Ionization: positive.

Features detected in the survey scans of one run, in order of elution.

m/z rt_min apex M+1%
589.387 14.39 1.1e1 -
550.527 14.41 1.5e1 -
286.911 14.41 1.3e1 -
117.966 14.41 1.2e1 -
520.485 14.41 1.2e1 -
466.272 14.42 4.6e1 -
487.359 14.42 1.5e1 -
452.401 14.42 1.2e1 -
186.977 14.43 3.2e1 -
165.992 14.43 2.4e1 -
101.010 14.43 1.3e1 -
422.390 14.43 1.0e1 -
483.273 14.43 2.1e1 -
399.307 14.43 2.0e1 -
443.343 14.43 1.9e1 -
182.965 14.44 3.5e1 -
506.259 14.44 3.2e1 31
256.917 14.44 1.2e1 -
492.459 14.44 1.1e1 -
355.283 14.45 2.6e1 -
284.911 14.45 2.4e1 -
550.537 14.45 1.1e1 -
115.964 14.46 2.3e1 -
467.267 14.46 1.5e1 -
241.892 14.48 1.8e1 -
552.558 14.48 1.4e1 -
592.583 14.48 1.3e1 -
302.982 14.48 1.3e1 -
138.978 14.48 1.1e1 -
541.180 14.49 3.2e1 -
537.197 14.49 1.4e1 -
291.608 14.50 1.3e1 -
616.569 14.50 1.1e1 -
518.462 14.50 1.1e1 -
588.536 14.50 1.0e1 -
243.886 14.51 5.2e1 -
245.881 14.51 3.1e1 -
165.995 14.51 1.6e1 -
149.021 14.51 1.1e1 -
352.318 14.51 1.1e1 -
506.250 14.52 3.8e1 -
312.266 14.52 2.0e1 -
492.447 14.52 1.2e1 -
536.519 14.52 1.2e1 -
101.069 14.53 2.2e1 -
532.476 14.53 1.3e1 -
541.189 14.54 4.2e1 -
501.339 14.54 1.3e1 -
578.566 14.54 1.3e1 -
592.575 14.54 1.7e1 -
141.954 14.54 1.1e1 -
142.986 14.55 1.9e1 -
144.982 14.55 1.4e1 -
302.982 14.55 1.3e1 -
540.542 14.55 1.2e1 -
270.598 14.56 1.5e1 -
564.537 14.56 1.5e1 -
636.638 14.56 1.3e1 -
576.552 14.56 1.3e1 -
582.598 14.57 1.6e1 -
483.272 14.58 3.6e1 -
100.011 14.58 2.4e1 -
466.430 14.58 1.7e1 -
117.962 14.59 1.1e1 -
115.966 14.60 2.6e1 -
101.010 14.60 1.6e1 -
246.884 14.60 1.1e1 -
596.605 14.60 1.1e1 -
552.551 14.60 1.4e1 -
965.531 14.60 1.1e1 -
454.454 14.60 1.1e1 -
271.097 14.61 3.3e1 -
290.609 14.61 2.0e1 -
582.608 14.61 1.4e1 -
641.110 14.61 1.3e1 -
483.264 14.62 2.3e1 -
566.553 14.62 2.1e1 -
646.624 14.63 1.4e1 -
312.267 14.64 2.1e1 -
113.015 14.65 3.8e1 -
245.879 14.65 3.1e1 -
540.194 14.65 2.8e1 -
312.262 14.65 2.6e1 -
165.992 14.65 2.1e1 -
550.530 14.65 1.7e1 -
592.587 14.65 1.5e1 -
590.567 14.65 1.1e1 -
492.453 14.65 1.6e1 -
542.189 14.66 1.6e1 -
524.521 14.66 1.4e1 -
610.616 14.66 1.1e1 -
302.975 14.67 2.0e1 -
102.128 14.67 1.6e1 -
543.189 14.67 1.4e1 -
223.988 14.68 2.6e1 -
506.475 14.68 1.5e1 -
272.097 14.68 1.1e1 -
637.306 14.69 5.1e1 -
506.262 14.69 4.7e1 -
568.584 14.69 1.5e1 -
659.285 14.69 1.4e1 -
484.268 14.69 1.1e1 -
165.988 14.70 1.8e1 -
413.280 14.70 1.7e1 -
715.200 14.70 1.4e1 -
548.516 14.70 1.2e1 -
101.008 14.70 1.1e1 -
608.617 14.71 1.8e1 -
654.341 14.71 1.2e1 -
565.557 14.71 1.1e1 -
630.584 14.71 1.1e1 -
494.465 14.71 2.0e1 -
566.574 14.71 1.8e1 -
662.660 14.71 1.5e1 -
114.014 14.71 1.1e1 -
144.986 14.72 1.8e1 -
622.629 14.72 1.8e1 -
574.540 14.72 1.1e1 -
674.664 14.72 1.1e1 -
527.233 14.73 2.3e1 -
510.496 14.73 2.1e1 -
576.540 14.73 1.7e1 -
286.909 14.73 1.7e1 -
510.512 14.74 1.3e1 -
504.450 14.74 1.3e1 -
540.534 14.75 1.6e1 -
641.118 14.75 1.5e1 -
622.620 14.75 1.3e1 -
609.616 14.75 1.2e1 -
566.559 14.76 2.3e1 -
537.191 14.76 1.7e1 -
616.576 14.76 1.4e1 -
101.071 14.76 2.4e1 -
580.568 14.76 1.8e1 -
524.503 14.76 1.5e1 -
518.469 14.76 1.2e1 -
480.451 14.77 1.7e1 -
987.507 14.77 1.3e1 -
244.896 14.77 1.1e1 -
606.595 14.78 2.5e1 -
449.252 14.78 2.4e1 -
290.613 14.78 2.2e1 -
536.513 14.78 2.1e1 -
182.188 14.78 1.3e1 -
503.228 14.78 1.1e1 -
137.965 14.78 1.1e1 -
182.963 14.79 4.1e1 -
494.480 14.79 1.8e1 -
588.565 14.79 1.6e1 -
532.488 14.79 1.4e1 -
478.433 14.79 1.3e1 -
138.977 14.80 1.4e1 -
290.607 14.81 2.8e1 -
244.890 14.81 1.5e1 -
579.569 14.81 1.3e1 -
483.271 14.82 3.3e1 -
965.535 14.82 2.6e1 -
270.597 14.82 2.4e1 -
482.467 14.82 1.9e1 -
291.613 14.82 1.7e1 -
314.268 14.82 1.5e1 -
543.191 14.82 2.0e1 -
664.674 14.82 1.6e1 -
634.627 14.82 1.5e1 -
117.961 14.82 1.1e1 -
927.252 14.82 1.0e1 -
636.651 14.83 1.8e1 -
1021.454 14.83 1.3e1 -
483.272 14.84 2.7e1 -
592.574 14.84 2.5e1 -
648.636 14.84 1.7e1 -
709.098 14.84 1.5e1 -
539.530 14.84 1.4e1 -
369.259 14.84 1.4e1 -
304.975 14.84 1.1e1 -
271.093 14.85 3.8e1 -
101.070 14.85 2.9e1 -
685.113 14.85 2.1e1 -
602.565 14.85 1.8e1 -
618.597 14.85 1.7e1 -
534.505 14.86 2.2e1 55
606.587 14.86 1.9e1 -
596.610 14.86 1.7e1 -
544.494 14.86 1.3e1 -
642.602 14.86 1.2e1 -
144.982 14.87 2.6e1 -
494.466 14.87 2.6e1 -
312.268 14.87 2.3e1 -
546.501 14.87 2.3e1 -
567.572 14.87 1.9e1 -
528.534 14.87 1.6e1 -
502.226 14.87 1.3e1 -
578.560 14.87 2.4e1 -
965.545 14.87 1.8e1 -
540.540 14.87 1.8e1 -
604.590 14.87 1.7e1 -
607.190 14.87 1.5e1 -
511.225 14.87 1.4e1 -
607.612 14.87 1.4e1 -
572.517 14.87 1.1e1 -
540.196 14.88 4.5e1 -
467.270 14.88 3.8e1 -
182.961 14.88 3.7e1 -
685.126 14.88 2.5e1 -
534.495 14.88 2.2e1 -
480.460 14.88 2.1e1 -
492.460 14.88 1.6e1 -
535.496 14.88 1.3e1 -
470.474 14.88 1.2e1 -
125.971 14.88 1.2e1 -
140.997 14.89 5.4e1 -
433.229 14.89 2.5e1 -
536.183 14.89 1.6e1 -
156.989 14.89 1.2e1 -
114.014 14.90 1.8e1 -
662.656 14.90 1.3e1 -
586.533 14.90 1.1e1 -
927.252 14.90 1.0e1 -
142.990 14.91 3.0e1 -
641.116 14.91 2.6e1 -
987.528 14.91 2.4e1 -
562.533 14.91 2.1e1 -
640.136 14.91 1.7e1 -
468.448 14.91 1.5e1 -
616.569 14.91 1.5e1 -
313.898 14.91 1.4e1 -
467.278 14.92 3.3e1 -
510.492 14.92 2.6e1 -
543.195 14.92 2.5e1 -
618.598 14.92 2.1e1 -
707.108 14.92 1.5e1 -
580.193 14.92 1.2e1 -
290.609 14.92 2.5e1 -
113.967 14.92 1.4e1 -
627.148 14.92 1.2e1 -
514.513 14.92 1.1e1 -
302.978 14.93 3.0e1 -
590.563 14.93 2.0e1 -
532.477 14.93 1.8e1 -
638.646 14.93 1.7e1 -
304.982 14.93 1.4e1 -
185.984 14.93 1.2e1 -
556.573 14.93 1.2e1 -
639.128 14.94 3.3e1 -
608.609 14.94 2.6e1 -
650.667 14.94 2.4e1 -
244.883 14.94 2.1e1 -
588.541 14.94 1.9e1 -
484.484 14.94 1.8e1 -
530.469 14.94 1.4e1 -
536.522 14.95 2.5e1 -
685.124 14.95 2.2e1 -
100.958 14.95 2.2e1 -
241.888 14.95 2.0e1 -
602.564 14.95 1.5e1 -
146.979 14.95 1.5e1 -
580.576 14.96 3.2e1 41
522.495 14.96 2.6e1 -
552.534 14.96 2.5e1 -
449.258 14.96 2.4e1 -
482.464 14.96 2.0e1 -
691.470 14.96 1.5e1 -
506.469 14.97 2.4e1 -
630.600 14.97 1.8e1 -
117.961 14.97 1.7e1 -
628.572 14.97 1.3e1 -
102.131 14.97 1.3e1 -
554.561 14.98 3.3e1 -
568.578 14.98 2.5e1 -
678.687 14.98 1.5e1 -
137.970 14.98 1.2e1 -
523.505 14.98 1.1e1 -
564.540 14.98 2.8e1 -
642.609 14.98 1.5e1 87
661.650 14.98 1.3e1 -
566.567 14.99 4.1e1 -
508.494 14.99 2.8e1 -
271.098 14.99 2.8e1 -
550.533 14.99 2.7e1 -
449.266 14.99 1.8e1 -
607.176 14.99 1.7e1 -
142.992 15.00 4.0e1 -
647.439 15.00 2.3e1 -
494.809 15.00 1.8e1 -
644.617 15.00 1.6e1 -
561.527 15.00 1.3e1 -
470.471 15.00 1.1e1 -
165.993 15.01 4.4e1 -
552.553 15.01 3.5e1 34
564.552 15.01 2.8e1 57
167.989 15.01 1.8e1 -
103.955 15.01 1.6e1 -
555.574 15.01 1.5e1 -
680.692 15.01 1.4e1 -
530.468 15.01 1.2e1 -
537.190 15.02 2.3e1 52
117.958 15.02 2.2e1 -
590.571 15.02 2.0e1 -
665.664 15.02 1.3e1 -
286.909 15.03 2.2e1 -
560.515 15.03 2.1e1 -
987.514 15.03 2.1e1 -
927.248 15.03 1.6e1 -
523.510 15.03 1.5e1 -
518.475 15.03 1.5e1 -
686.667 15.03 1.5e1 -
575.523 15.03 1.1e1 -
562.525 15.03 3.5e1 -
223.992 15.03 3.1e1 -
146.981 15.03 1.8e1 -
647.615 15.03 1.7e1 -
466.441 15.03 1.4e1 -
600.543 15.03 1.3e1 -
376.321 15.03 1.3e1 -
633.601 15.03 1.3e1 -
687.128 15.03 1.1e1 -
165.990 15.04 4.7e1 -
594.602 15.04 3.2e1 -
636.643 15.04 3.2e1 -
546.500 15.04 2.4e1 -
114.016 15.04 2.4e1 -
113.516 15.04 1.6e1 -
715.195 15.04 1.4e1 -
633.619 15.04 1.3e1 -
284.913 15.05 3.9e1 -
540.198 15.05 2.7e1 -
603.405 15.05 2.6e1 -
650.654 15.05 2.3e1 -
641.128 15.05 2.0e1 -
579.555 15.05 2.0e1 -
111.786 15.05 1.4e1 -
640.126 15.05 1.3e1 -
566.557 15.06 2.9e1 -
117.963 15.06 2.2e1 -
598.454 15.07 3.0e1 -
512.523 15.07 1.8e1 -
125.974 15.07 1.6e1 -
539.534 15.07 1.4e1 -
735.478 15.07 1.2e1 -
102.507 15.07 1.1e1 -
534.501 15.08 3.6e1 -
508.275 15.08 2.1e1 -
271.094 15.08 1.4e1 -
604.408 15.08 1.3e1 -
448.259 15.09 2.7e1 -
610.626 15.09 2.4e1 -
630.583 15.09 2.0e1 -
572.519 15.09 1.6e1 -
525.523 15.09 1.5e1 -
125.979 15.09 1.1e1 -
578.569 15.09 3.3e1 -
270.093 15.09 3.0e1 -
562.532 15.09 2.6e1 -
482.473 15.09 2.4e1 -
112.089 15.09 1.5e1 -
715.185 15.09 1.5e1 -
687.146 15.09 1.1e1 -
467.277 15.10 2.2e1 -
614.570 15.10 1.9e1 -
101.963 15.10 1.7e1 -
672.641 15.10 1.7e1 -
453.779 15.11 4.4e1 -
660.635 15.11 2.3e1 -
621.615 15.11 1.9e1 -
103.960 15.11 1.5e1 -
549.519 15.11 1.4e1 -
273.162 15.11 1.4e1 -
634.629 15.12 3.0e1 -
100.958 15.12 2.6e1 -
156.990 15.12 2.6e1 -
110.017 15.12 2.2e1 -
470.462 15.12 1.4e1 -
604.582 15.13 2.7e1 -
113.965 15.13 2.3e1 -
646.617 15.13 2.2e1 -
241.886 15.13 2.0e1 -
656.618 15.13 1.6e1 -
468.451 15.13 1.5e1 -
609.609 15.13 1.5e1 -
207.022 15.13 1.3e1 -
513.518 15.13 1.1e1 -
223.989 15.14 4.2e1 -
559.377 15.14 3.5e1 -
582.587 15.14 2.6e1 -
520.490 15.14 2.4e1 -
241.890 15.14 1.9e1 -
441.291 15.14 1.6e1 -
149.024 15.14 1.4e1 -
494.806 15.14 2.7e1 -
496.487 15.14 2.5e1 -
639.127 15.14 2.0e1 -
560.371 15.14 1.7e1 -
580.197 15.14 1.0e1 -
515.357 15.15 4.6e1 -
524.515 15.15 3.3e1 -
618.601 15.15 2.9e1 -
632.609 15.15 2.9e1 -
512.504 15.15 2.2e1 -
185.990 15.15 1.7e1 -
553.551 15.15 1.7e1 -
